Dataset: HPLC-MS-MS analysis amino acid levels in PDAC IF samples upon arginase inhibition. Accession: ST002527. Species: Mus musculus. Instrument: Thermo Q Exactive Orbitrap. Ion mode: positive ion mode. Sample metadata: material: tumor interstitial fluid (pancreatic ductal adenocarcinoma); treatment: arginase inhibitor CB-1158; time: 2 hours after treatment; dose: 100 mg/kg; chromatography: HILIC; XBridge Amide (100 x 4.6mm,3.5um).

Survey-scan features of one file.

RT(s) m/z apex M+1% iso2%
232 109.101 3.8e4 - -
232 163.133 3.2e4 - -
232 431.097 2.6e4 - -
234 184.073 1.6e5 - -
234 421.295 4.2e4 39 -
234 412.777 3.3e4 - -
235 398.761 7.8e4 - -
235 264.180 6.8e4 - -
235 486.327 4.7e4 - -
235 146.117 3.9e4 - -
237 487.334 8.2e4 53 -
237 443.308 7.3e4 47 -
237 402.393 6.1e4 - -
237 162.055 5.7e4 - -
237 255.065 4.9e4 - -
237 465.823 4.2e4 - -
237 434.779 3.4e4 - -
237 283.153 3.2e4 - -
238 419.169 4.5e5 21 -
238 326.378 3.8e5 26 -
238 436.196 3.0e5 - -
238 212.201 2.7e5 16 -
238 401.159 1.3e5 27 -
238 283.117 1.2e5 - -
238 108.057 5.0e4 - -
238 384.258 4.0e4 - -
238 251.185 4.0e4 - -
238 340.232 3.3e4 - -
239 330.336 5.8e5 20 -
239 205.064 1.8e5 - -
239 493.240 4.5e4 - -
241 316.320 5.5e5 18 -
241 466.174 4.6e5 - -
241 436.300 2.1e5 38 -
241 414.287 1.5e5 31 -
241 263.200 1.5e5 - -
241 457.125 1.3e5 24 -
241 108.081 1.2e5 - -
241 285.110 9.4e4 - -
241 428.285 7.8e4 - -
241 303.133 7.0e4 - -
241 465.245 5.6e4 - -
241 441.151 5.5e4 - -
241 399.263 4.6e4 - -
241 360.060 4.5e4 - -
241 449.214 4.3e4 - -
241 181.022 3.5e4 - -
241 341.148 3.2e4 - -
241 181.020 3.1e4 - -
241 400.290 3.0e4 - -
241 84.044 2.8e4 - -
241 302.232 2.8e4 - -
241 106.086 2.7e4 - -
241 134.071 2.7e4 - -
242 313.321 5.7e5 20 -
242 368.424 2.4e5 32 -
242 299.139 2.4e5 - -
242 458.313 1.7e5 56 -
242 480.326 1.7e5 45 -
242 301.117 1.4e5 - -
242 488.342 9.9e4 - -
242 401.229 9.7e4 - -
242 269.136 6.3e4 - -
242 444.316 6.3e4 - -
242 330.263 5.8e4 - -
242 116.107 5.6e4 - -
242 320.206 4.0e4 - -
242 82.945 3.4e4 - -
242 93.065 3.2e4 - -
242 239.149 2.8e4 - -
242 165.113 2.7e4 - -
244 429.292 2.3e5 51 -
244 91.053 1.9e5 - -
244 334.310 1.8e5 - -
244 312.362 1.4e5 - -
244 468.191 1.2e5 - -
244 285.123 1.1e5 - -
244 284.115 1.1e5 - -
244 451.164 1.1e5 - -
244 286.310 1.0e5 - -
244 224.037 7.0e4 - -
244 137.071 6.1e4 - -
244 422.347 5.0e4 - -
244 102.091 4.0e4 - -
245 270.315 6.0e5 18 -
245 431.177 5.7e5 17 -
245 474.326 2.4e5 - -
245 469.196 2.1e5 - -
245 430.300 1.9e5 - -
245 451.305 1.8e5 73 -
245 473.318 1.8e5 44 -
245 407.279 1.8e5 47 -
245 246.206 1.6e5 - -
245 386.275 1.0e5 - -
245 391.187 1.0e5 - -
245 401.192 8.5e4 - -
245 89.058 7.6e4 - -
245 76.074 4.9e4 - -
245 319.226 4.3e4 - -
247 456.404 6.6e5 - -
247 300.289 5.8e5 16 -
247 258.279 5.0e5 15 -
247 431.239 4.3e5 - -
247 454.389 3.3e5 30 -
247 96.802 2.7e5 - -
247 495.256 2.4e5 - -
247 440.336 2.3e5 - -
247 184.073 2.3e5 - -
247 452.373 2.3e5 41 -
247 451.229 2.0e5 - -
247 299.161 2.0e5 - -
247 484.435 1.9e5 - -
247 318.279 1.7e5 - -
247 242.284 1.7e5 - -
247 446.324 1.6e5 - -
247 212.164 1.6e5 - -
247 442.352 1.5e5 - -
247 422.284 1.5e5 62 -
247 190.143 1.5e5 - -
247 414.356 1.4e5 - -
247 314.341 1.3e5 - -
247 215.175 1.2e5 - -
247 335.221 1.2e5 - -
247 444.298 1.2e5 - -
247 474.356 1.0e5 - -
247 348.325 9.2e4 - -
247 243.099 8.7e4 - -
247 172.133 8.7e4 - -
247 282.279 8.1e4 - -
247 386.929 8.0e4 - -
247 401.261 7.9e4 - -
247 343.188 7.3e4 - -
247 106.291 6.2e4 - -
247 228.159 5.7e4 - -
247 172.152 5.6e4 - -
247 273.228 5.5e4 - -
247 337.144 4.9e4 - -
248 370.294 7.5e5 26 -
248 230.247 7.0e5 17 -
248 370.258 6.2e5 27 21
248 396.310 5.1e5 28 -
248 464.313 4.9e5 31 -
248 454.292 4.9e5 26 -
248 468.308 4.9e5 23 -
248 478.292 4.5e5 - -
248 228.268 4.4e5 15 -
248 218.982 4.3e5 - -
248 481.240 3.9e5 21 -
248 344.279 3.4e5 - -
248 480.308 3.4e5 29 -
248 414.215 3.1e5 - -
248 437.214 3.0e5 - -
248 464.336 2.9e5 - -
248 368.279 2.7e5 26 -
248 353.232 2.6e5 - -
248 422.325 2.5e5 - -
248 460.311 2.4e5 23 -
248 437.192 2.4e5 35 -
248 416.285 2.3e5 - -
248 214.253 2.3e5 - -
248 450.357 2.2e5 38 -
248 393.187 2.1e5 - -
248 416.336 1.9e5 - -
248 423.198 1.9e5 - -
248 343.295 1.8e5 - -
248 301.285 1.7e5 - -
248 411.250 1.6e5 - -
248 490.321 1.6e5 - -
248 444.368 1.6e5 - -
248 476.372 1.4e5 - -
248 300.198 1.4e5 - -
248 440.313 1.3e5 - -
248 316.248 1.3e5 - -
248 302.305 1.3e5 - -
248 468.346 1.3e5 - -
248 462.297 1.2e5 - -
248 328.233 1.1e5 - -
248 402.358 1.1e5 - -
248 489.313 1.0e5 - -
248 407.203 9.9e4 - -
248 414.321 9.1e4 - -
248 124.083 8.4e4 - -
248 125.000 7.9e4 - -
248 386.326 7.8e4 - -
248 317.211 7.7e4 - -
248 457.283 7.1e4 - -
248 392.278 6.7e4 - -
248 476.253 6.0e4 - -
248 298.274 5.6e4 - -
248 320.294 5.4e4 - -
248 62.060 5.0e4 - -
248 437.289 4.2e4 - -
249 484.206 5.7e5 - -
249 434.312 3.0e5 - -
249 489.162 2.7e5 - -
249 279.647 2.4e5 - -
249 329.315 1.6e5 - -
249 446.295 1.4e5 - -
249 288.160 1.4e5 - -
249 402.269 1.2e5 - -
249 349.162 1.2e5 - -
249 358.243 1.1e5 - -
249 485.181 9.4e4 - -
249 391.777 7.8e4 - -
249 233.201 6.5e4 - -
251 240.065 2.9e5 - -
251 183.061 2.5e5 - -
251 225.072 1.2e5 - -
251 104.107 1.1e5 - -
251 98.975 1.0e5 - -
251 224.088 9.4e4 - -
251 263.031 9.2e4 - -
251 181.019 8.5e4 - -
251 226.047 7.4e4 - -
251 180.044 6.6e4 - -
252 200.996 2.8e5 - -
252 158.012 2.3e5 - -
252 218.033 1.9e5 - -
252 139.018 1.6e5 - -
252 198.010 1.1e5 - -
252 182.026 9.1e4 - -
252 302.175 7.8e4 - -
252 184.045 7.0e4 - -
252 319.981 5.8e4 - -
252 208.075 5.6e4 - -
252 83.057 5.3e4 - -
252 259.060 4.7e4 - -
252 158.996 4.6e4 - -
252 305.136 4.4e4 - -
252 204.016 3.0e4 - -
254 199.001 7.9e5 - -
254 196.952 5.1e5 - -
254 206.077 3.4e5 - -
254 199.999 3.0e5 - -
254 297.991 3.0e5 - -
254 129.138 2.9e5 - -
254 185.021 2.9e5 - -
254 339.017 2.7e5 - -
254 262.201 1.9e5 - -
254 211.273 1.4e5 - -
254 354.941 1.3e5 - -
254 166.051 1.2e5 - -
254 323.040 7.6e4 - -
254 338.966 7.6e4 - -
254 379.994 7.4e4 - -
254 163.133 7.2e4 - -
254 392.905 6.3e4 - -
254 161.993 6.1e4 - -
254 260.044 5.8e4 - -
254 112.112 5.7e4 - -
254 240.028 5.5e4 - -
254 452.917 4.6e4 - -
254 97.991 4.4e4 - -
254 238.987 4.3e4 - -
254 395.967 4.3e4 - -
254 256.973 3.6e4 - -
254 225.998 3.3e4 - -
254 247.004 3.1e4 - -
255 278.955 6.0e5 - -
255 294.929 5.0e5 6 23
255 213.934 1.3e5 - -
255 360.958 1.3e5 - -
255 245.233 1.1e5 - -
255 214.963 6.2e4 - -
255 197.960 6.1e4 - -
255 236.915 5.5e4 - -
255 344.984 4.8e4 - -
255 154.215 4.3e4 - -
255 89.107 4.2e4 - -
255 270.884 4.0e4 - -
255 147.113 3.7e4 - -
255 120.081 3.5e4 - -
256 186.995 1.3e5 - -
256 215.223 1.3e5 - -
256 206.027 6.8e4 - -
256 141.005 6.7e4 - -
256 254.911 5.4e4 - -
256 280.953 4.9e4 - -
256 215.931 4.4e4 - -
256 175.001 4.2e4 - -
256 333.188 2.8e4 - -
258 146.019 2.1e5 - -
258 288.228 7.7e4 - -
258 436.943 6.4e4 - -
258 316.919 6.0e4 - -
258 212.201 3.9e4 - -
258 241.972 3.6e4 - -
258 420.969 3.2e4 - -
258 76.076 2.7e4 - -
259 202.969 3.7e5 - -
259 262.982 2.1e5 - -
259 170.129 1.4e5 - -
259 376.931 1.3e5 - -
259 102.055 1.3e5 - -
259 244.034 7.9e4 - -
259 284.972 5.9e4 - -
259 205.064 3.9e4 - -
259 155.118 3.7e4 - -
259 139.988 3.3e4 - -
259 139.050 3.0e4 - -
259 220.980 2.9e4 - -
261 104.992 7.7e5 - -
261 74.060 3.7e5 - -
261 379.172 1.4e5 - -
261 203.008 1.4e5 - -
261 75.076 1.1e5 - -
261 158.165 9.7e4 - -
261 220.941 8.3e4 - -
261 61.029 7.6e4 - -
261 188.175 6.4e4 - -
261 94.929 3.8e4 - -
261 120.069 3.5e4 - -
261 240.953 3.1e4 - -
261 264.180 2.7e4 - -
262 146.117 3.1e4 - -
264 75.044 9.4e4 - -
264 348.997 4.2e4 - -
265 218.943 5.7e5 - -
265 300.946 9.0e4 - -
265 241.083 4.1e4 - -
265 142.122 3.6e4 - -
267 292.046 4.7e4 - -
267 273.011 3.1e4 - -
268 234.917 2.4e5 - -
268 335.146 1.1e5 - -
268 192.147 8.3e4 - -
268 106.086 4.7e4 - -
268 109.076 4.6e4 - -
269 290.127 1.9e5 - -
269 211.105 8.3e4 - -
269 445.247 6.2e4 - -
269 208.980 5.3e4 - -
269 227.079 3.4e4 - -
269 141.066 3.2e4 - -
269 170.854 2.8e4 - -
269 335.221 2.8e4 - -
269 83.064 2.8e4 - -
269 198.167 2.7e4 - -
271 162.055 6.5e4 - -
271 81.047 3.0e4 - -
272 192.150 2.1e5 - -
272 175.034 1.5e5 - -
272 102.091 5.7e4 - -
272 431.347 5.6e4 - -
274 191.008 5.0e5 8 7
274 206.982 4.3e5 - -
274 409.182 4.2e5 19 5
274 453.209 3.1e5 21 -
274 432.279 2.2e5 17 -
274 497.235 1.7e5 16 -
274 248.169 1.1e5 - -
274 349.182 8.6e4 - -
274 393.209 6.9e4 - -
274 308.020 5.4e4 - -
274 110.071 5.0e4 - -
274 121.974 4.9e4 - -
274 437.235 4.8e4 - -
274 288.985 4.2e4 - -
274 113.071 3.7e4 - -
274 192.143 3.4e4 - -
274 320.206 3.2e4 - -
274 302.196 3.1e4 - -
274 126.077 2.9e4 - -
274 332.206 2.7e4 - -
275 365.156 5.3e5 16 5
275 321.130 5.2e5 12 6
275 300.201 3.5e5 - -
275 344.227 3.4e5 12 -
275 388.253 2.7e5 18 -
275 233.201 2.0e5 - -
275 305.156 1.9e5 - -
275 476.305 1.2e5 26 -
275 83.058 1.0e5 - -
275 301.284 9.7e4 - -
275 184.003 9.6e4 - -
275 292.212 3.5e4 - -
275 272.185 2.7e4 - -
277 277.104 5.2e5 - -
277 129.102 1.4e5 - -
278 279.102 4.0e4 - -
278 181.036 3.9e4 - -
278 297.201 3.4e4 - -
280 233.078 3.7e5 9 -
280 261.131 2.6e5 - -
280 153.090 1.9e5 - -
280 117.113 1.8e5 - -
280 353.231 1.6e5 23 -
280 111.066 3.2e4 - -
280 149.071 3.1e4 - -
280 306.160 2.7e4 - -
281 217.104 3.2e5 11 -
281 80.948 1.8e5 - -
281 184.181 1.4e5 - -
281 225.029 1.4e5 - -
281 158.154 1.4e5 - -
281 96.055 4.9e4 - -
281 180.109 3.7e4 - -
281 177.039 3.4e4 - -
281 253.175 3.0e4 - -
281 316.247 2.8e4 - -
